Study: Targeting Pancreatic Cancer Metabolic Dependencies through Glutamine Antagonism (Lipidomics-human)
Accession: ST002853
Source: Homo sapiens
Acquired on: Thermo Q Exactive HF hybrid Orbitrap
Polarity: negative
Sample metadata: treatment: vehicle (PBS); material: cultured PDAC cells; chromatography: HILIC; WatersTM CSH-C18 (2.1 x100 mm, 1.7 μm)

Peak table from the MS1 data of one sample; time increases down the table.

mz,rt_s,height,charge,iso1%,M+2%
342.5656,422,2.7e4,-,-,-
100.9845,422,2.5e4,-,-,-
189.0570,422,2.1e4,-,-,-
352.1343,422,1.9e4,-,-,-
94.9624,423,9.2e4,-,-,-
288.9848,423,7.2e4,-,-,-
77.7658,423,5.0e4,-,-,-
77.7434,423,4.7e4,-,-,-
121.4918,423,3.8e4,-,-,-
76.9565,423,2.4e4,-,-,-
686.1378,423,2.3e4,1,30,-
115.0190,423,2.1e4,-,-,-
87.0075,424,6.2e4,-,-,-
121.4701,424,5.8e4,-,-,-
147.0442,424,4.2e4,-,-,-
217.0817,424,3.2e4,-,-,-
258.9198,424,3.0e4,-,-,-
77.7775,424,2.6e4,-,-,-
155.9452,424,2.3e4,-,-,-
90.9547,424,2.2e4,-,-,-
102.0550,424,2.2e4,-,-,-
172.9156,424,2.0e4,-,-,-
198.9532,424,2.0e4,-,-,-
194.8673,424,2.0e4,-,-,-
77.7326,424,1.9e4,-,-,-
232.9235,425,7.7e4,-,-,-
114.9348,425,5.0e4,-,-,-
77.7664,425,3.8e4,-,-,-
77.7320,425,2.9e4,-,-,-
71.0126,425,2.8e4,-,-,-
77.7777,425,2.5e4,-,-,-
121.4478,425,2.4e4,-,-,-
76.9812,425,2.1e4,-,-,-
287.9886,425,2.1e4,-,-,-
94.9960,427,8.2e4,-,-,-
226.0823,427,8.1e4,-,-,-
173.9565,427,5.0e4,1,13,-
77.7429,427,3.7e4,-,-,-
131.0350,427,3.5e4,-,-,-
107.9330,427,3.4e4,-,-,-
174.9541,427,2.8e4,-,-,-
90.9857,427,2.5e4,-,-,-
172.0612,427,2.0e4,-,-,-
194.9390,427,2.0e4,-,-,-
76.9809,428,2.5e4,-,-,-
174.9528,428,2.3e4,-,-,-
140.9639,428,1.9e4,-,-,-
94.9630,430,7.8e4,-,-,-
132.0552,430,5.4e4,-,-,-
163.0621,430,2.6e4,-,-,-
150.9372,430,2.3e4,-,-,-
262.9060,430,2.3e4,-,-,-
81.0446,430,2.0e4,-,-,-
194.9047,431,1.1e5,1,7,-
165.0748,432,2.7e4,-,-,-
94.9624,434,7.7e4,-,-,-
222.9137,434,4.4e4,-,-,-
169.0973,434,3.0e4,-,-,-
90.9542,434,2.5e4,-,-,-
76.9565,434,2.2e4,-,-,-
130.0590,435,3.4e4,-,-,-
91.0385,435,3.2e4,-,-,-
91.0053,435,1.9e4,-,-,-
89.0384,436,1.0e5,-,-,-
89.0085,436,7.7e4,-,-,-
125.8987,436,3.6e4,-,-,-
283.1628,436,2.3e4,-,-,-
114.9361,438,5.0e4,-,-,-
215.0637,438,4.3e4,-,-,-
121.5135,438,2.7e4,-,-,-
313.9298,439,4.2e4,-,-,-
77.7432,439,2.2e4,-,-,-
89.0381,441,7.0e4,-,-,-
235.9525,441,5.7e4,-,-,-
195.8539,441,3.4e4,-,-,-
77.7659,441,2.9e4,-,-,-
174.0981,441,2.5e4,-,-,-
146.9964,442,5.0e4,-,-,-
197.8512,442,3.6e4,-,-,-
137.1318,442,3.1e4,-,-,-
199.0754,442,2.4e4,-,-,-
128.0597,443,1.1e5,-,-,-
146.9321,443,6.2e4,-,-,-
114.9349,443,6.0e4,-,-,-
209.8926,443,5.2e4,-,-,-
121.5143,443,4.2e4,-,-,-
137.0738,443,4.1e4,-,-,-
210.0021,443,4.1e4,-,-,-
77.7774,443,2.4e4,-,-,-
77.7324,443,1.9e4,-,-,-
121.4703,445,5.4e4,-,-,-
77.7439,445,4.0e4,-,-,-
77.7666,445,3.8e4,-,-,-
121.4923,445,3.3e4,-,-,-
150.9202,445,2.8e4,-,-,-
121.4485,445,2.5e4,-,-,-
80.0105,445,2.0e4,-,-,-
94.9628,446,7.1e4,-,-,-
90.9547,446,2.3e4,-,-,-
77.7327,446,2.2e4,-,-,-
91.0050,446,2.0e4,-,-,-
275.9949,447,6.6e4,1,14,15
121.5148,447,5.3e4,-,-,-
77.7444,447,4.1e4,-,-,-
136.0995,447,3.4e4,-,-,-
339.9258,447,2.8e4,-,-,-
291.9722,447,2.6e4,-,-,-
228.8656,447,2.1e4,-,-,-
212.0072,447,2.0e4,-,-,-
137.9522,447,2.0e4,-,-,-
210.0038,449,4.8e4,-,-,-
150.9193,449,3.8e4,-,-,-
89.0383,449,3.6e4,-,-,-
121.4910,449,3.5e4,-,-,-
228.9767,449,3.0e4,-,-,-
77.7779,449,2.8e4,-,-,-
77.7333,449,2.0e4,-,-,-
77.7669,450,5.2e4,-,-,-
121.4706,450,4.8e4,-,-,-
131.0345,450,4.4e4,-,-,-
77.7441,450,3.5e4,-,-,-
89.0083,450,3.4e4,-,-,-
485.9726,450,2.8e4,-,-,-
121.5382,450,2.6e4,-,-,-
121.0506,450,2.5e4,-,-,-
132.0551,451,6.4e4,-,-,-
145.0503,451,3.7e4,-,-,-
91.0286,451,3.7e4,-,-,-
234.9938,451,3.4e4,-,-,-
420.1217,451,3.3e4,-,-,-
163.0610,451,3.0e4,-,-,-
121.0503,451,2.9e4,-,-,-
120.0552,451,2.7e4,-,-,-
133.0504,451,2.6e4,-,-,-
306.0752,451,2.6e4,-,-,-
118.0396,451,2.3e4,-,-,-
195.8544,451,2.2e4,-,-,-
94.9913,451,2.1e4,-,-,-
157.0500,451,2.1e4,-,-,-
122.0346,451,2.1e4,-,-,-
143.1060,451,2.0e4,-,-,-
93.0174,451,2.0e4,-,-,-
186.0773,451,1.9e4,-,-,-
94.9961,452,7.1e4,-,-,-
121.4715,452,3.6e4,-,-,-
77.7453,452,3.2e4,-,-,-
129.0307,452,2.9e4,-,-,-
77.7783,452,2.8e4,-,-,-
77.7672,452,2.5e4,-,-,-
199.0755,452,2.5e4,-,-,-
258.0914,452,2.4e4,-,-,-
91.0363,452,2.1e4,-,-,-
121.4731,452,2.1e4,-,-,-
118.9321,452,1.9e4,-,-,-
121.4950,452,1.9e4,-,-,-
438.1320,454,9.1e4,1,22,-
121.4927,454,3.8e4,-,-,-
77.7667,454,3.7e4,-,-,-
386.1300,454,2.4e4,-,-,-
77.7327,454,2.3e4,-,-,-
129.0105,454,2.0e4,-,-,-
279.0585,455,1.0e5,1,9,-
183.9917,455,9.3e4,1,6,-
190.0085,455,4.3e4,-,-,-
77.7425,455,3.2e4,-,-,-
168.0138,455,3.1e4,-,-,-
121.5361,455,2.5e4,-,-,-
77.7308,455,2.1e4,-,-,-
301.0410,455,2.0e4,-,-,-
164.0707,456,4.9e4,-,-,-
77.7417,456,3.9e4,-,-,-
77.7638,456,3.8e4,-,-,-
121.4664,456,3.5e4,-,-,-
121.5119,456,3.3e4,-,-,-
121.4890,456,2.8e4,-,-,-
77.7751,456,2.8e4,-,-,-
121.4452,456,2.5e4,-,-,-
223.9842,456,2.4e4,-,-,-
249.9634,456,2.1e4,-,-,-
90.9857,457,2.7e4,-,-,-
125.8989,459,3.6e4,-,-,-
121.4681,459,3.6e4,-,-,-
77.7766,459,2.6e4,-,-,-
330.0678,459,2.4e4,-,-,-
255.9806,459,1.9e4,-,-,-
301.9992,460,5.0e4,-,-,-
128.0615,460,4.8e4,-,-,-
77.7430,460,4.4e4,-,-,-
190.0089,460,3.8e4,-,-,-
121.5129,460,2.9e4,-,-,-
94.9958,461,6.7e4,-,-,-
281.1107,461,2.0e4,-,-,-
171.0658,461,2.0e4,-,-,-
194.9045,463,3.3e4,-,-,-
289.0543,463,2.9e4,-,-,-
77.7657,464,2.7e4,-,-,-
128.0080,465,8.9e4,-,-,-
215.0638,465,4.0e4,-,-,-
109.0394,466,8.0e4,-,-,-
94.9630,466,7.2e4,-,-,-
92.0239,466,4.6e4,-,-,-
137.0749,466,2.6e4,-,-,-
106.0202,466,2.1e4,-,-,-
210.0103,468,5.0e4,-,-,-
121.5132,468,3.6e4,-,-,-
77.7433,468,2.7e4,-,-,-
77.7660,468,2.7e4,-,-,-
121.4917,468,2.4e4,-,-,-
283.1627,469,1.0e5,1,10,-
94.9962,469,7.8e4,-,-,-
187.0715,469,6.2e4,-,-,-
114.9349,469,5.7e4,-,-,-
137.1327,469,4.0e4,-,-,-
290.1800,469,3.3e4,-,-,-
157.1223,469,3.3e4,-,-,-
304.0514,469,2.4e4,-,-,-
204.0543,470,2.9e4,-,-,-
121.4701,470,2.9e4,-,-,-
77.7664,470,2.8e4,-,-,-
136.0995,470,2.7e4,-,-,-
132.8663,470,2.3e4,-,-,-
156.9421,472,9.2e4,-,-,-
109.0391,472,6.1e4,-,-,-
121.0506,472,3.1e4,-,-,-
212.0070,472,3.1e4,-,-,-
121.5141,472,2.9e4,-,-,-
163.0616,472,2.5e4,-,-,-
145.0510,472,2.0e4,-,-,-
164.0705,473,3.7e4,-,-,-
169.0975,473,3.3e4,-,-,-
148.0417,473,3.0e4,-,-,-
174.9530,473,2.6e4,-,-,-
188.0769,473,2.4e4,-,-,-
77.7640,473,1.9e4,-,-,-
194.9049,474,5.3e4,-,-,-
121.4681,474,3.4e4,-,-,-
121.5116,474,3.2e4,-,-,-
165.0180,474,3.2e4,-,-,-
121.4899,474,2.4e4,-,-,-
94.9913,474,2.1e4,-,-,-
77.7420,474,1.9e4,-,-,-
121.4452,474,1.9e4,-,-,-
121.4671,475,4.0e4,-,-,-
137.1317,475,3.5e4,-,-,-
77.7645,475,3.3e4,-,-,-
146.0123,477,1.0e5,1,6,-
94.9958,477,7.5e4,-,-,-
337.0430,477,6.3e4,-,-,-
196.0397,477,2.9e4,-,-,-
77.7425,477,2.9e4,-,-,-
90.9855,477,2.8e4,-,-,-
76.9808,477,2.5e4,-,-,-
307.1330,477,2.0e4,-,-,-
168.0262,477,1.9e4,-,-,-
231.0222,478,6.7e4,-,-,-
114.9359,478,5.1e4,-,-,-
215.8365,478,4.8e4,-,-,-
84.0442,478,4.6e4,-,-,-
114.9361,478,4.4e4,-,-,-
301.1188,478,2.1e4,-,-,-
77.7768,478,2.1e4,-,-,-
121.4467,478,1.9e4,-,-,-
130.1133,479,8.2e4,-,-,-
94.9630,479,8.2e4,-,-,-
77.7428,479,3.1e4,-,-,-
90.9548,479,2.5e4,-,-,-
217.8347,479,2.1e4,-,-,-
77.7314,479,2.0e4,-,-,-
202.0024,479,2.0e4,-,-,-
170.9957,481,4.1e4,-,-,-
168.0273,481,3.1e4,-,-,-
320.0095,481,2.6e4,-,-,-
301.1195,481,2.2e4,-,-,-
104.0338,482,5.9e4,-,-,-
77.7435,482,2.6e4,-,-,-
164.0707,482,2.5e4,-,-,-
203.0659,482,1.9e4,-,-,-
112.9843,484,5.0e4,-,-,-
173.9563,484,3.9e4,-,-,-
121.5143,484,3.1e4,-,-,-
77.7665,484,2.7e4,-,-,-
77.7440,484,2.6e4,-,-,-
121.4698,484,2.5e4,-,-,-
132.0553,485,3.6e4,-,-,-
82.0397,485,3.2e4,-,-,-
137.0341,485,3.1e4,-,-,-
145.0502,485,2.9e4,-,-,-
121.0506,485,2.8e4,-,-,-
91.0286,485,2.7e4,-,-,-
148.0756,485,2.2e4,-,-,-
325.0893,487,5.6e4,-,-,-
222.0104,487,2.3e4,-,-,-
121.4710,487,2.3e4,-,-,-
94.9625,488,8.2e4,-,-,-
322.0078,488,5.5e4,-,-,-
319.0752,488,3.4e4,-,-,-
203.0292,488,2.9e4,-,-,-
76.9565,488,2.4e4,-,-,-
124.9900,489,5.0e4,-,-,-
121.4689,489,2.8e4,-,-,-
121.5131,489,2.6e4,-,-,-
116.0492,489,2.0e4,-,-,-
225.0634,491,8.8e4,-,-,-
328.0216,491,4.2e4,-,-,-
157.1223,491,2.4e4,-,-,-
77.7657,491,2.1e4,-,-,-
174.9542,492,2.7e4,-,-,-
121.5132,492,2.6e4,-,-,-
94.9962,493,7.8e4,-,-,-
76.9811,493,2.5e4,-,-,-
259.0388,493,2.4e4,-,-,-
94.9628,495,7.9e4,-,-,-
107.9330,495,4.6e4,-,-,-
90.9548,495,2.9e4,-,-,-
203.0308,495,2.3e4,-,-,-
76.9569,495,2.2e4,-,-,-
203.1352,495,2.1e4,-,-,-
130.0600,495,1.9e4,-,-,-
174.9536,496,3.8e4,-,-,-
157.1223,497,2.1e4,-,-,-
172.9975,499,2.2e4,-,-,-
125.8987,500,4.7e4,-,-,-
90.9855,500,2.6e4,-,-,-
76.9808,500,2.3e4,-,-,-
171.0656,503,5.5e4,-,-,-
121.4706,503,1.9e4,-,-,-
242.0772,504,7.6e4,1,8,-
107.9327,504,4.8e4,-,-,-
180.9570,504,2.4e4,-,-,-
75.0076,504,2.3e4,-,-,-
122.9663,504,2.1e4,-,-,-
121.5144,507,2.0e4,-,-,-
187.0966,508,2.2e4,-,-,-
94.9625,510,7.5e4,-,-,-
102.0545,510,2.9e4,-,-,-
169.0975,510,2.6e4,-,-,-
180.9571,510,2.4e4,-,-,-
162.9585,510,2.3e4,-,-,-
310.0349,511,6.2e4,1,16,-
170.9959,512,4.9e4,-,-,-
262.9065,512,2.5e4,-,-,-
164.9387,512,2.4e4,-,-,-
121.5126,512,2.0e4,-,-,-
165.0185,514,3.3e4,-,-,-
148.9611,514,3.3e4,-,-,-
150.9365,514,2.1e4,-,-,-
94.9959,515,7.8e4,-,-,-
121.5110,515,2.2e4,-,-,-
243.0614,517,2.8e4,-,-,-
122.9662,517,2.2e4,-,-,-
90.9543,518,3.0e4,-,-,-
114.9365,519,6.4e4,-,-,-
137.9529,519,2.0e4,-,-,-
152.9952,519,1.9e4,-,-,-
116.9332,521,7.3e4,-,-,-
169.0973,521,3.0e4,-,-,-
152.9944,521,2.5e4,-,-,-
208.9334,521,1.9e4,-,-,-
117.9277,521,1.9e4,-,-,-
222.9139,522,7.5e4,-,-,-
256.8895,522,2.7e4,-,-,-
148.9605,523,4.7e4,1,10,12
121.5113,523,2.2e4,-,-,-
94.9963,525,7.8e4,-,-,-
90.9860,525,3.1e4,-,-,-
140.9646,525,2.6e4,-,-,-
162.9592,525,2.4e4,-,-,-
121.4660,525,2.0e4,-,-,-
172.9984,525,2.0e4,-,-,-
180.9575,526,2.1e4,-,-,-
195.9051,526,2.1e4,-,-,-
325.1830,526,1.9e4,-,-,-
188.9533,526,1.9e4,-,-,-
94.9629,528,7.6e4,-,-,-
90.9547,528,3.1e4,-,-,-
76.9568,528,2.4e4,-,-,-
140.9640,528,2.2e4,-,-,-
157.1225,528,2.1e4,-,-,-
174.9534,529,2.7e4,-,-,-
172.9167,529,2.4e4,-,-,-
164.9383,529,2.3e4,-,-,-
292.8903,529,2.0e4,-,-,-
94.9912,529,1.9e4,-,-,-
96.9760,530,9.8e4,-,-,-
172.9156,530,2.5e4,-,-,-
296.0726,530,1.9e4,-,-,-
116.0924,533,7.1e4,-,-,-
114.9365,533,5.2e4,-,-,-
112.0503,535,6.8e4,-,-,-
121.4658,535,2.3e4,-,-,-
94.9624,536,7.8e4,-,-,-
125.8986,536,3.9e4,-,-,-
90.9543,536,3.6e4,-,-,-
146.9642,536,2.7e4,-,-,-
76.9565,536,2.5e4,-,-,-
77.7424,536,2.0e4,-,-,-
255.1315,537,1.1e5,1,10,-
174.0615,537,2.1e4,-,-,-
261.1454,539,3.0e4,-,-,-
77.7428,539,2.3e4,-,-,-
